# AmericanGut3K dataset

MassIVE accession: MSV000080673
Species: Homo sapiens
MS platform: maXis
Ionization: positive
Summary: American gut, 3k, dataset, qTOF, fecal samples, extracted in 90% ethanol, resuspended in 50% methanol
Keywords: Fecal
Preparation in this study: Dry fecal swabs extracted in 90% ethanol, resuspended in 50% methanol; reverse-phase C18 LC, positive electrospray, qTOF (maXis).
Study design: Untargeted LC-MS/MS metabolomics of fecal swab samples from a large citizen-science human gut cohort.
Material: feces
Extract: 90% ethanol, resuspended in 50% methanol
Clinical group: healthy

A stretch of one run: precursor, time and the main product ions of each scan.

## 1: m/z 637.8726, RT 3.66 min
big peaks [> 30 %]: m/z 89.0596; 133.0858; 177.1115; 634.8971
mid-size peaks [10–30 %]: m/z 80.0548; 131.0733; 144.0775; 166.0917; 188.0998; 210.1195; 243.1532; 254.1428; 604.9908; 635.4038

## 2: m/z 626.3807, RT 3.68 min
big peaks [> 30 %]: m/z 623.0330
mid-size peaks [10–30 %]: m/z 177.1127; 541.0017; 624.0391
small peaks [≤ 10 %]: m/z 89.0583; 103.0359; 133.0869; 155.0974; 199.1261; 221.1392; 245.9379; 287.9464; 393.9680; 622.0276

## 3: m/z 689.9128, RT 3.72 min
big peaks [> 30 %]: m/z 89.0608; 133.0851; 177.1111; 221.1394; 681.4072; 687.4377; 687.9269; 689.9069
mid-size peaks [10–30 %]: m/z 144.0764; 373.1205; 485.1602; 570.3101; 679.9255; 686.9487

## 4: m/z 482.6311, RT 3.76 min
big peaks [> 30 %]: m/z 89.0585; 133.0857; 166.0897; 177.1111
mid-size peaks [10–30 %]: m/z 102.0683; 124.0797; 144.0747; 146.0924; 155.0999; 199.1269; 210.1176; 221.1373; 232.1309; 243.1512

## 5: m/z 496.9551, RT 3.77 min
big peaks [> 30 %]: m/z 89.0601; 133.0854; 177.1122; 188.1029
mid-size peaks [10–30 %]: m/z 124.0801; 144.0770; 155.0990; 166.0870; 168.1039; 175.0822; 210.1176; 254.1413; 309.1531; 494.3167

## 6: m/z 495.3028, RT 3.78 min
big peaks [> 30 %]: m/z 89.0592; 133.0847; 177.1100
mid-size peaks [10–30 %]: m/z 102.0664; 103.0369; 155.0971; 175.0976; 188.1043; 199.1227; 210.1138; 215.1268; 221.1313; 479.2779
small peaks [≤ 10 %]: m/z 80.0551

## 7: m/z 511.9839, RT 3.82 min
big peaks [> 30 %]: m/z 89.0606; 133.0865; 155.0978; 166.0914; 177.1119; 199.1230; 215.1269; 221.1393
mid-size peaks [10–30 %]: m/z 144.0774; 210.1161; 232.1263; 259.1548; 265.1647; 497.2938

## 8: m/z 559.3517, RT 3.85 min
big peaks [> 30 %]: m/z 215.1264; 557.6470
mid-size peaks [10–30 %]: m/z 133.0864; 216.1303; 259.1568; 303.1787; 523.3083; 541.3249; 557.3124; 559.3561
small peaks [≤ 10 %]: m/z 89.0583; 285.1802; 304.1836; 542.3178

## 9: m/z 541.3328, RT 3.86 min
big peaks [> 30 %]: m/z 89.0589; 124.0810; 133.0853; 144.0767; 177.1098; 215.1261; 221.1396
mid-size peaks [10–30 %]: m/z 87.0450; 102.0696; 155.0989; 164.1053; 166.0894; 199.1232; 232.1296

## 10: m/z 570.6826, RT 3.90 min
big peaks [> 30 %]: m/z 89.0580; 133.0850; 166.0901; 177.1112
mid-size peaks [10–30 %]: m/z 146.0940; 155.1007; 168.1085; 215.1279; 221.1347; 232.1337; 265.1604; 295.1633; 303.1368; 353.2144

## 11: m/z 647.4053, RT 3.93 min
big peaks [> 30 %]: m/z 215.1263; 647.4009
mid-size peaks [10–30 %]: m/z 177.1115; 259.1537; 303.1782; 611.3632; 629.3710
small peaks [≤ 10 %]: m/z 89.0594; 133.0854; 197.1150; 216.1323; 295.6982; 347.2091; 391.2332

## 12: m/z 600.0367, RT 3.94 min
big peaks [> 30 %]: m/z 89.0596; 133.0853; 177.1098
mid-size peaks [10–30 %]: m/z 90.0641; 124.0788; 144.0734; 221.1163; 243.1544; 261.1281; 306.1781; 502.4497; 548.3433; 590.0103; 596.6827

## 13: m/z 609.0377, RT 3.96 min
big peaks [> 30 %]: m/z 89.0611; 117.0899; 133.0854; 177.1142; 221.1388
mid-size peaks [10–30 %]: m/z 87.0446; 146.0907; 155.1001; 164.1017; 243.1455; 276.1536; 605.7223; 606.3141; 607.3560

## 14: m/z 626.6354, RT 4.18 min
big peaks [> 30 %]: m/z 623.0323
mid-size peaks [10–30 %]: m/z 199.1317; 541.0034; 624.0357
small peaks [≤ 10 %]: m/z 177.1113; 200.1349; 245.9360; 246.9186; 268.9385; 290.9500; 311.9489; 416.9819; 476.9950; 540.0073

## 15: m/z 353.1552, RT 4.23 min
big peaks [> 30 %]: m/z 353.1537
mid-size peaks [10–30 %]: m/z 151.1114; 235.1339; 293.1375
small peaks [≤ 10 %]: m/z 175.1132; 235.1069; 243.1730; 272.1248; 284.9036; 292.0690; 307.1618; 329.0638; 347.4302; 351.2194

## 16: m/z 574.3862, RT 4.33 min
big peaks [> 30 %]: m/z 143.1067
mid-size peaks [10–30 %]: m/z 133.0850; 144.1100; 177.1115; 437.6737; 557.3552; 558.3452
small peaks [≤ 10 %]: m/z 86.8958; 97.0577; 142.8426; 210.9570; 266.8911; 383.9965; 557.2855

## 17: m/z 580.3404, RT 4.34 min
big peaks [> 30 %]: m/z 580.3409
small peaks [≤ 10 %]: m/z 100.9491; 215.1212; 247.8579; 285.1216; 303.2184; 376.9862; 423.2363; 427.0396; 433.2369; 463.2554; 472.1072; 503.9509; 558.9390

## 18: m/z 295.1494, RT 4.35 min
big peaks [> 30 %]: m/z 295.1481
mid-size peaks [10–30 %]: m/z 153.1250; 235.1337
small peaks [≤ 10 %]: m/z 109.0617; 121.1050; 191.1823; 195.0180; 211.1400; 211.2152; 213.1520; 248.0061; 260.1342; 275.0308; 292.9987

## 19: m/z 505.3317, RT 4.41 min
big peaks [> 30 %]: m/z 505.3349
small peaks [≤ 10 %]: m/z 102.0673; 119.0849; 133.0900; 154.0184; 166.0984; 199.0734; 199.1404; 203.1765; 219.1178; 268.9735; 281.0648; 313.7089; 364.7585

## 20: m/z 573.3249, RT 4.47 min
big peaks [> 30 %]: m/z 573.3280
mid-size peaks [10–30 %]: m/z 80.0566; 89.0575; 124.0807; 133.0853; 146.0917; 173.0851; 178.1134; 277.1023; 311.2188; 332.8579; 359.1862; 392.1900; 471.1092

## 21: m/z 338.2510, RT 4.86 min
big peaks [> 30 %]: m/z 171.1366
mid-size peaks [10–30 %]: m/z 133.0630; 172.1390; 181.1225; 321.2271
small peaks [≤ 10 %]: m/z 136.9351; 151.9326; 195.1181; 240.9130; 251.1681; 273.0718; 290.0938; 298.9851; 323.1762

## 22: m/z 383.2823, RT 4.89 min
big peaks [> 30 %]: m/z 171.1379
mid-size peaks [10–30 %]: m/z 172.1411; 365.2545
small peaks [≤ 10 %]: m/z 97.0680; 134.0868; 173.1400; 203.2204; 221.1302; 248.1634; 343.1265; 345.1777; 366.2592; 367.2605; 383.2782

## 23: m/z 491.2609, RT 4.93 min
big peaks [> 30 %]: m/z 489.2633; 491.2616
mid-size peaks [10–30 %]: m/z 489.3161
small peaks [≤ 10 %]: m/z 89.0581; 220.9785; 228.9641; 246.1249; 251.9665; 313.1957; 333.1239; 394.1210; 395.2293; 445.2501; 460.2248

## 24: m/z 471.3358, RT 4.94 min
big peaks [> 30 %]: m/z 171.1370
mid-size peaks [10–30 %]: m/z 453.3049
small peaks [≤ 10 %]: m/z 89.0603; 133.0835; 172.1405; 177.1126; 454.3102; 455.3080; 471.3337

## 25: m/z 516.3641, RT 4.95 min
big peaks [> 30 %]: m/z 171.1373
mid-size peaks [10–30 %]: m/z 172.1406; 497.3324; 514.3591
small peaks [≤ 10 %]: m/z 89.0593; 133.0855; 177.1111; 498.3341; 516.3588

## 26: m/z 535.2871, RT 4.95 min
big peaks [> 30 %]: m/z 535.2887
mid-size peaks [10–30 %]: m/z 533.2903
small peaks [≤ 10 %]: m/z 117.0687; 169.1034; 203.0223; 290.1517; 305.2507; 323.1810; 357.2597; 392.1552; 409.2619; 439.2646; 511.0533; 515.2170

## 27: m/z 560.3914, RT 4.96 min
big peaks [> 30 %]: m/z 171.1374; 558.3851
mid-size peaks [10–30 %]: m/z 172.1409; 541.3583
small peaks [≤ 10 %]: m/z 89.0596; 133.0846; 177.1118; 215.1644; 303.2182; 419.2250; 542.3608; 543.3602; 560.3940

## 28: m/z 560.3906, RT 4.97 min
big peaks [> 30 %]: m/z 171.1373; 558.3852
mid-size peaks [10–30 %]: m/z 172.1405; 541.3565
small peaks [≤ 10 %]: m/z 89.0595; 133.0855; 173.1425; 177.1100; 221.1358; 303.2151; 419.2256; 542.3612; 543.3655; 560.3900

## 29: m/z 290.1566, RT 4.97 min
big peaks [> 30 %]: m/z 290.1559
mid-size peaks [10–30 %]: m/z 171.1389; 174.0774; 196.0831; 207.0541; 277.1001
small peaks [≤ 10 %]: m/z 123.1180; 130.0514; 161.0604; 223.8285; 233.0695; 251.0799; 252.0877; 254.2035

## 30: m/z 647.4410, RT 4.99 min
big peaks [> 30 %]: m/z 171.1370
mid-size peaks [10–30 %]: m/z 172.1408; 629.4071; 647.4424
small peaks [≤ 10 %]: m/z 89.0593; 133.0852; 173.1425; 177.1093; 221.1350; 303.2209; 507.2749; 630.4138

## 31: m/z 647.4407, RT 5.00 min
big peaks [> 30 %]: m/z 171.1371
mid-size peaks [10–30 %]: m/z 172.1408; 629.4117; 647.4413
small peaks [≤ 10 %]: m/z 89.0595; 133.0847; 177.1109; 215.1619; 221.1357; 303.2166; 507.2782; 630.4152; 631.4225

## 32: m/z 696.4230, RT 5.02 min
big peaks [> 30 %]: m/z 696.4229
small peaks [≤ 10 %]: m/z 171.1356; 172.1406; 551.3008

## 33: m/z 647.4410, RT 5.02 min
big peaks [> 30 %]: m/z 171.1376
mid-size peaks [10–30 %]: m/z 172.1411; 629.4120; 647.4407
small peaks [≤ 10 %]: m/z 87.0446; 89.0588; 133.0846; 177.1091; 215.1698; 303.2158; 309.1932; 630.4170; 631.4236; 645.4254

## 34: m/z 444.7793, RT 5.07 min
big peaks [> 30 %]: m/z 171.1369
mid-size peaks [10–30 %]: m/z 133.0825
small peaks [≤ 10 %]: m/z 89.0595; 102.0693; 123.0842; 127.1134; 172.1407; 174.0749; 199.1189; 261.2004; 339.1865; 429.2500; 436.2633; 443.1801

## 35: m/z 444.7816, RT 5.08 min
big peaks [> 30 %]: m/z 171.1367; 427.2765
mid-size peaks [10–30 %]: m/z 121.0659; 133.0860; 144.0410; 172.1417; 221.1303; 223.0971; 254.1417; 419.1992; 426.1219; 428.2854; 429.2937; 436.2619

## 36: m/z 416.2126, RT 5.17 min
big peaks [> 30 %]: m/z 119.0853
mid-size peaks [10–30 %]: m/z 135.0796
small peaks [≤ 10 %]: m/z 91.0520; 103.0496; 107.0797; 118.9032; 120.0875; 240.9821; 258.9959; 281.1314; 328.2630; 357.1483; 391.1483; 416.2096

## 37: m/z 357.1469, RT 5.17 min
big peaks [> 30 %]: m/z 357.1434
mid-size peaks [10–30 %]: m/z 332.1994
small peaks [≤ 10 %]: m/z 95.0841; 112.9902; 161.1320; 193.1962; 331.1936; 355.2393; 355.2625

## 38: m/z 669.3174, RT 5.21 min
big peaks [> 30 %]: m/z 357.1458
mid-size peaks [10–30 %]: m/z 343.1271; 358.1547; 359.1450
small peaks [≤ 10 %]: m/z 81.0707; 162.9884; 168.1137; 276.1395; 313.2046; 438.2319; 507.2385; 631.3360; 650.8604; 669.3095

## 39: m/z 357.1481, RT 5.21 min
big peaks [> 30 %]: m/z 357.1460
small peaks [≤ 10 %]: m/z 81.0673; 104.0629; 109.0296; 111.0844; 160.0103; 172.0087; 276.7750; 278.0017; 312.2047; 314.2914; 321.2184; 337.2361

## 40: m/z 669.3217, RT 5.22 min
big peaks [> 30 %]: m/z 357.1481
mid-size peaks [10–30 %]: m/z 343.1311; 375.1538; 669.3221
small peaks [≤ 10 %]: m/z 165.0197; 205.0724; 247.8535; 301.2708; 358.1480; 389.1597; 643.3661; 644.3743; 646.2840; 667.3693

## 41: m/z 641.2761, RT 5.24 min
big peaks [> 30 %]: m/z 639.3016; 641.2746
mid-size peaks [10–30 %]: m/z 131.0842; 517.2946; 521.2336; 581.2634; 582.2591
small peaks [≤ 10 %]: m/z 93.0675; 135.1244; 157.1013; 197.0854; 323.2494; 349.0791; 519.2639

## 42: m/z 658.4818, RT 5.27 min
big peaks [> 30 %]: m/z 117.0907; 175.1324
mid-size peaks [10–30 %]: m/z 118.0923; 233.1710; 291.2194; 357.1439; 380.1774; 407.3020; 483.3562; 655.3305
small peaks [≤ 10 %]: m/z 99.0797; 124.0805; 299.2057; 642.5859

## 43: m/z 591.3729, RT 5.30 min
big peaks [> 30 %]: m/z 591.3742
mid-size peaks [10–30 %]: m/z 546.3746; 589.3505
small peaks [≤ 10 %]: m/z 148.0070; 158.1031; 176.1316; 286.9764; 393.2369; 423.1783; 457.8244; 545.3427; 560.0302; 580.8433; 589.2812

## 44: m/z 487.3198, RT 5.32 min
big peaks [> 30 %]: m/z 159.1246; 234.0021; 277.0060; 287.0268; 291.0222; 293.2112; 313.2622; 315.2794; 402.0799; 413.2572; 426.1414; 442.1949; 444.1539; 484.2876

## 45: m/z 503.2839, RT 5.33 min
big peaks [> 30 %]: m/z 503.2812
mid-size peaks [10–30 %]: m/z 501.2992
small peaks [≤ 10 %]: m/z 127.1121; 187.1458; 197.1509; 247.1849; 248.1659; 287.7821; 306.1168; 399.2196; 427.2357; 458.0759; 458.1666; 495.9953

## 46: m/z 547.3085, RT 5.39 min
big peaks [> 30 %]: m/z 547.3078
mid-size peaks [10–30 %]: m/z 165.1272; 351.2193; 545.3229
small peaks [≤ 10 %]: m/z 85.1023; 89.0620; 195.0222; 248.1643; 352.2142; 359.1478; 371.1660; 426.2358; 502.3062; 523.1200

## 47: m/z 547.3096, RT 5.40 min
big peaks [> 30 %]: m/z 547.3094
small peaks [≤ 10 %]: m/z 172.1458; 175.1463; 338.7019; 357.1130; 403.1962; 413.2562; 423.1672; 468.1897; 484.2032; 505.1367; 538.2991; 544.3289; 545.3691

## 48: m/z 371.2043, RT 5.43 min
big peaks [> 30 %]: m/z 371.2053
small peaks [≤ 10 %]: m/z 91.0543; 95.0863; 161.1273; 169.1606; 212.9125; 268.2661; 288.9930; 297.9856; 300.9676; 320.7496; 336.3158; 345.2180; 346.2124

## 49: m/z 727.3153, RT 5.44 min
big peaks [> 30 %]: m/z 725.3458; 727.3192
mid-size peaks [10–30 %]: m/z 207.1204; 298.6780; 323.2574; 367.1884; 427.2114; 443.9233; 546.2778; 607.2805; 653.4395; 666.3175; 667.2844; 668.3087

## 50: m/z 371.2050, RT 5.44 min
big peaks [> 30 %]: m/z 371.2019
mid-size peaks [10–30 %]: m/z 346.2081
small peaks [≤ 10 %]: m/z 113.1300; 153.1215; 177.1615; 188.1059; 266.2469; 271.9324; 277.3152; 327.1911; 328.1957; 337.6893; 352.2631; 352.3215

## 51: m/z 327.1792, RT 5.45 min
big peaks [> 30 %]: m/z 327.1767
mid-size peaks [10–30 %]: m/z 91.0523; 279.7072
small peaks [≤ 10 %]: m/z 83.0877; 108.0891; 159.0067; 159.0782; 159.1168; 178.0247; 185.0258; 199.0331; 217.1065; 251.1926; 325.0072

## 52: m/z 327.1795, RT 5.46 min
big peaks [> 30 %]: m/z 327.1787
mid-size peaks [10–30 %]: m/z 85.1015; 95.0165; 131.0878; 249.0950
small peaks [≤ 10 %]: m/z 147.0769; 165.0499; 172.0183; 177.1113; 185.0247; 202.1498; 269.2028; 286.1602; 325.1740

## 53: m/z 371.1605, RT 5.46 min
big peaks [> 30 %]: m/z 371.1652
mid-size peaks [10–30 %]: m/z 307.9941
small peaks [≤ 10 %]: m/z 117.0349; 183.9525; 189.1667; 191.1766; 203.1979; 225.1765; 237.2267; 251.1654; 288.9292; 336.3304; 348.2112; 367.2065

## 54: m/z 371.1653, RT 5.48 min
big peaks [> 30 %]: m/z 371.1602
mid-size peaks [10–30 %]: m/z 185.0273
small peaks [≤ 10 %]: m/z 95.0846; 116.0698; 135.1147; 177.0190; 227.9579; 244.9324; 277.7476; 307.6939; 308.9130; 360.7935; 368.1851; 369.3004

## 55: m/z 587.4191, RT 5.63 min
big peaks [> 30 %]: m/z 199.1687
mid-size peaks [10–30 %]: m/z 200.1719; 569.3900; 587.4205
small peaks [≤ 10 %]: m/z 89.0605; 133.0857; 177.1134; 201.1739; 221.1386; 419.2212; 570.3943

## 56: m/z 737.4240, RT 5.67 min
big peaks [> 30 %]: m/z 735.4847; 737.4297
mid-size peaks [10–30 %]: m/z 385.1778
small peaks [≤ 10 %]: m/z 89.0579; 129.0536; 131.0813; 283.1149; 372.1543; 435.2785; 486.2620; 538.3079; 657.5756; 719.8670; 734.4017

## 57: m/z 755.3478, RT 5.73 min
big peaks [> 30 %]: m/z 695.3290; 753.3718; 755.3517
mid-size peaks [10–30 %]: m/z 243.1509; 372.1697; 455.2324; 564.3356; 573.2899; 635.3236; 635.3538; 693.3520; 696.3138; 751.4659; 753.4213

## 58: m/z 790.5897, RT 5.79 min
big peaks [> 30 %]: m/z 184.0752; 790.5847
mid-size peaks [10–30 %]: m/z 130.0754; 134.1070; 138.1319; 175.1318; 347.1352; 407.2987; 425.2791; 540.2969; 578.2422; 675.4894; 734.3862; 786.5822

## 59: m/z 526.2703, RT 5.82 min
big peaks [> 30 %]: m/z 345.2046; 405.2253; 465.2443; 526.2690
mid-size peaks [10–30 %]: m/z 119.0838; 121.1031; 133.0972; 147.1191; 203.1813; 204.1833; 343.2211; 346.2069; 523.2916; 524.2876

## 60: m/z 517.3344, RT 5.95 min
big peaks [> 30 %]: m/z 517.3337
mid-size peaks [10–30 %]: m/z 449.1631; 515.3194; 515.3685
small peaks [≤ 10 %]: m/z 133.0992; 149.1371; 203.1758; 273.1277; 305.1869; 322.2432; 369.0617; 396.4312; 418.2249; 441.2842

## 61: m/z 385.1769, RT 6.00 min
big peaks [> 30 %]: m/z 385.1810
mid-size peaks [10–30 %]: m/z 133.0705
small peaks [≤ 10 %]: m/z 163.1561; 172.1432; 178.1256; 235.1382; 240.2634; 264.8900; 265.1859; 294.1386; 329.1461; 339.3388; 367.3153; 383.3340

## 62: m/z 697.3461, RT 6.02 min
big peaks [> 30 %]: m/z 637.3206; 695.3597; 697.3414
mid-size peaks [10–30 %]: m/z 89.0583; 575.3239; 635.3480; 638.3220
small peaks [≤ 10 %]: m/z 147.0787; 255.2110; 455.2779; 576.3289; 577.2984; 578.3009; 694.3837

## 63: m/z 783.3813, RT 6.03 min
big peaks [> 30 %]: m/z 781.4053; 783.3909
mid-size peaks [10–30 %]: m/z 133.0995; 135.0758; 199.1479; 229.1428; 483.2584; 541.3073; 603.3128; 663.3435; 721.3764; 745.5217; 780.3910; 780.4360

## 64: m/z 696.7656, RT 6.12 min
big peaks [> 30 %]: m/z 89.0593; 133.0851; 694.7750; 695.1098; 696.7601
mid-size peaks [10–30 %]: m/z 166.0913; 177.1145; 188.1019; 210.1170; 221.1372; 291.2357; 451.2322; 638.3217; 690.7564

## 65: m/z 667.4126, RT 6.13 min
big peaks [> 30 %]: m/z 89.0607; 133.0848; 451.2239; 665.7598; 667.4069
mid-size peaks [10–30 %]: m/z 121.0638; 124.0815; 165.0937; 166.0874; 177.1086; 221.1348; 265.1614; 661.4009; 665.4251

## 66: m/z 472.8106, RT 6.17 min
big peaks [> 30 %]: m/z 227.1996
mid-size peaks [10–30 %]: m/z 89.0597; 133.0854; 228.2027
small peaks [≤ 10 %]: m/z 85.0997; 95.0854; 96.0891; 166.0874; 177.1105; 183.1724; 188.1054; 254.1463; 464.2996; 472.8095

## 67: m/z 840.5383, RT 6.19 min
big peaks [> 30 %]: m/z 840.5388
small peaks [≤ 10 %]: m/z 133.0852; 227.1998; 228.2025; 639.3539; 836.5860; 837.5016; 837.5771; 838.0066; 838.5059

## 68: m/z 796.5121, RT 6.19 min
big peaks [> 30 %]: m/z 796.5118
small peaks [≤ 10 %]: m/z 227.2000; 228.2032; 595.3275; 792.5515; 793.4760; 793.9773; 794.4774

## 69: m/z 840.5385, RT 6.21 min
big peaks [> 30 %]: m/z 840.5380
small peaks [≤ 10 %]: m/z 227.2000; 228.2060; 639.3572; 836.5813; 837.5009; 837.9985

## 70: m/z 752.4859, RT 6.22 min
big peaks [> 30 %]: m/z 752.4858
small peaks [≤ 10 %]: m/z 227.2007; 228.2033; 551.3050; 749.4503; 749.9497

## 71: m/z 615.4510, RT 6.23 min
big peaks [> 30 %]: m/z 227.1999
mid-size peaks [10–30 %]: m/z 228.2035; 597.4206; 615.4514
small peaks [≤ 10 %]: m/z 89.0597; 133.0852; 177.1109; 221.1360; 229.2053; 419.2254; 598.4236

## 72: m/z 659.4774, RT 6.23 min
big peaks [> 30 %]: m/z 227.2000
mid-size peaks [10–30 %]: m/z 228.2035; 659.4778
small peaks [≤ 10 %]: m/z 89.0597; 133.0851; 177.1112; 229.2069; 463.2495; 597.4180; 641.4479; 642.4509

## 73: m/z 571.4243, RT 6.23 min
big peaks [> 30 %]: m/z 227.1998
mid-size peaks [10–30 %]: m/z 228.2031; 553.3947
small peaks [≤ 10 %]: m/z 89.0595; 133.0852; 177.1107; 229.2071; 554.3959; 571.4250

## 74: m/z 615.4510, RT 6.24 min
big peaks [> 30 %]: m/z 227.1998
mid-size peaks [10–30 %]: m/z 228.2033; 597.4210; 615.4510
small peaks [≤ 10 %]: m/z 89.0594; 133.0852; 177.1109; 221.1377; 229.2064; 359.2796; 419.2247; 553.3962; 598.4244; 599.4266

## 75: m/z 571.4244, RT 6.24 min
big peaks [> 30 %]: m/z 227.1997
mid-size peaks [10–30 %]: m/z 228.2034; 553.3942; 571.4237
small peaks [≤ 10 %]: m/z 89.0594; 133.0852; 177.1110; 229.2058; 375.1979; 554.3967; 555.4001

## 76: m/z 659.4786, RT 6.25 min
big peaks [> 30 %]: m/z 227.2000
mid-size peaks [10–30 %]: m/z 228.2029; 659.4774
small peaks [≤ 10 %]: m/z 89.0596; 133.0851; 177.1114; 229.2060; 359.2785; 463.2509; 597.4213; 641.4482; 642.4525

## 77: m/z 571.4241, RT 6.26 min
big peaks [> 30 %]: m/z 227.1999
mid-size peaks [10–30 %]: m/z 228.2032; 553.3943; 571.4251
small peaks [≤ 10 %]: m/z 89.0593; 133.0853; 177.1107; 229.2070; 375.1999; 554.3969

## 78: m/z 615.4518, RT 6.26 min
big peaks [> 30 %]: m/z 227.2000
mid-size peaks [10–30 %]: m/z 228.2029; 597.4219; 615.4509
small peaks [≤ 10 %]: m/z 89.0591; 133.0850; 177.1099; 229.2051; 419.2238; 553.3939; 598.4233

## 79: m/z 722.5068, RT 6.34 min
big peaks [> 30 %]: m/z 719.4954; 722.5095
mid-size peaks [10–30 %]: m/z 89.0592; 133.0869; 247.2044; 291.2321; 404.2768; 485.2867; 545.3048; 641.3596; 663.3839
small peaks [≤ 10 %]: m/z 166.0897; 177.1138; 720.5083

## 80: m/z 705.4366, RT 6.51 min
big peaks [> 30 %]: m/z 705.4370
small peaks [≤ 10 %]: m/z 117.9374; 141.0668; 172.1371; 188.1021; 218.1553; 227.2085; 232.1379; 382.8850; 563.4967; 583.3466; 643.3635; 696.4396; 703.4270

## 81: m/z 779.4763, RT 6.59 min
big peaks [> 30 %]: m/z 779.4769
small peaks [≤ 10 %]: m/z 177.1651; 185.0327; 227.2030; 228.2037; 229.0013; 249.0353; 267.1721; 325.2681; 368.2187; 718.3965; 734.4785; 775.5289; 777.5162

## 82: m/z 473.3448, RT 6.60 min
big peaks [> 30 %]: m/z 473.3438
mid-size peaks [10–30 %]: m/z 251.0459
small peaks [≤ 10 %]: m/z 85.0681; 95.0854; 98.9888; 137.1052; 245.9658; 307.1163; 363.1808; 364.1775; 371.1859; 373.2063; 421.3192; 471.2921

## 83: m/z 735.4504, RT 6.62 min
big peaks [> 30 %]: m/z 735.4493
small peaks [≤ 10 %]: m/z 121.0991; 133.0849; 157.1024; 161.1171; 227.1989; 228.2027; 553.0494; 556.9510; 559.3270; 617.3364; 732.4474; 733.3979; 733.4761

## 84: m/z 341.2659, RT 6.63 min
big peaks [> 30 %]: m/z 341.2646
small peaks [≤ 10 %]: m/z 80.9505; 109.0648; 112.0803; 200.0803; 219.1710; 283.2872; 320.0834; 339.2244

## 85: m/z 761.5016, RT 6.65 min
big peaks [> 30 %]: m/z 761.5014
small peaks [≤ 10 %]: m/z 184.0752; 227.1992; 230.1552; 260.1986; 325.2688; 335.2555; 345.2178; 463.2502; 465.2976; 705.3821; 723.5223; 757.5561; 758.5514

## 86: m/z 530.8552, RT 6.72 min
big peaks [> 30 %]: m/z 255.2315
mid-size peaks [10–30 %]: m/z 89.0594; 256.2360; 522.3420; 529.3029
small peaks [≤ 10 %]: m/z 79.0553; 177.1133; 187.8259; 221.1411; 257.2336; 322.2059; 378.2150; 482.7852; 530.8551

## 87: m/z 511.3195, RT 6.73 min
big peaks [> 30 %]: m/z 227.1996; 255.2308; 511.3162
small peaks [≤ 10 %]: m/z 89.0585; 117.0888; 133.0842; 177.1126; 188.1024; 228.2016; 256.2352; 500.3262; 500.8246; 508.8376; 509.3364

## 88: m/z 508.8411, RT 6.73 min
big peaks [> 30 %]: m/z 227.1980; 255.2309
mid-size peaks [10–30 %]: m/z 256.2341
small peaks [≤ 10 %]: m/z 89.0583; 95.0853; 133.0835; 177.1138; 211.2057; 228.2031; 465.3411; 493.3381; 500.3286; 507.2920; 508.8452

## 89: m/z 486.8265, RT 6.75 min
big peaks [> 30 %]: m/z 255.2314
mid-size peaks [10–30 %]: m/z 256.2327; 485.2768
small peaks [≤ 10 %]: m/z 89.0599; 133.0847; 151.1499; 155.1001; 166.0895; 177.1111; 188.1049; 211.2063; 221.1342; 315.2164; 413.2550

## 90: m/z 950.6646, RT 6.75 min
big peaks [> 30 %]: m/z 255.2323; 950.6613
mid-size peaks [10–30 %]: m/z 133.0839; 256.2379
small peaks [≤ 10 %]: m/z 89.0618; 134.0897; 163.1114; 177.1117; 299.2570; 534.5219; 727.3961; 933.6433; 947.5236; 948.6288

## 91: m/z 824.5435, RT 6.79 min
big peaks [> 30 %]: m/z 824.5429
small peaks [≤ 10 %]: m/z 255.2304; 256.2337; 595.3326; 820.5931
